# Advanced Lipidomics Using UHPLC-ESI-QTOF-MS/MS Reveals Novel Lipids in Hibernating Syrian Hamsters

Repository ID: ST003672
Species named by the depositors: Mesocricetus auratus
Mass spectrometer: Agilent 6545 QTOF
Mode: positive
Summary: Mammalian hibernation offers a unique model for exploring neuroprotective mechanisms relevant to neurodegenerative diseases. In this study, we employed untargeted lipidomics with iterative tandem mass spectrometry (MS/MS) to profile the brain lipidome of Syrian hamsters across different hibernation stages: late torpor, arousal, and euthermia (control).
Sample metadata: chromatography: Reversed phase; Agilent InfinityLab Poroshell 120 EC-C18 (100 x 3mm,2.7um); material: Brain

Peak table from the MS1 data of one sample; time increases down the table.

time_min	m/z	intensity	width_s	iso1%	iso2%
5.54	846.621	4.6e2	24	-	-
5.55	506.401	7.9e2	36	-	-
5.55	735.585	4.5e2	7	-	-
5.55	964.460	9.5e2	7	-	-
5.55	751.582	9.5e2	14	52	-
5.55	974.950	7.4e2	7	-	-
5.55	1058.429	5.2e2	9	69	-
5.56	964.961	4.8e2	9	-	-
5.56	130.159	2.1e3	176	-	-
5.56	457.379	6.4e2	5	-	-
5.56	400.332	5.2e2	6	-	-
5.56	702.536	4.6e2	20	-	-
5.57	101.107	7.2e2	10	-	-
5.57	686.182	1.4e3	7	-	-
5.58	700.569	5.0e2	4	-	-
5.59	687.183	1.1e3	7	65	-
5.59	151.096	5.0e2	4	-	-
5.59	509.430	7.6e2	5	-	-
5.59	824.545	4.4e2	5	-	-
5.60	830.625	6.9e2	13	51	-
5.60	167.154	4.8e2	8	-	-
5.61	790.541	5.9e2	3	-	-
5.62	842.589	9.9e2	6	-	-
5.63	435.265	5.7e2	29	-	-
5.64	843.591	5.8e2	12	-	-
5.64	440.409	5.1e2	5	-	-
5.65	821.608	1.6e3	16	34	-
5.65	447.346	1.2e3	36	-	-
5.65	826.594	7.7e2	6	67	-
5.66	663.454	4.8e2	36	-	-
5.67	505.397	1.6e3	39	-	-
5.68	760.583	8.8e2	9	58	-
5.69	188.968	5.5e2	39	-	-
5.70	733.571	5.7e2	10	-	-
5.70	737.501	5.5e2	8	-	-
5.70	797.551	4.5e2	7	-	-
5.70	824.577	5.9e2	11	-	-
5.70	806.534	5.3e2	14	-	-
5.71	104.992	5.0e2	9	-	-
5.72	762.597	7.7e2	6	-	-
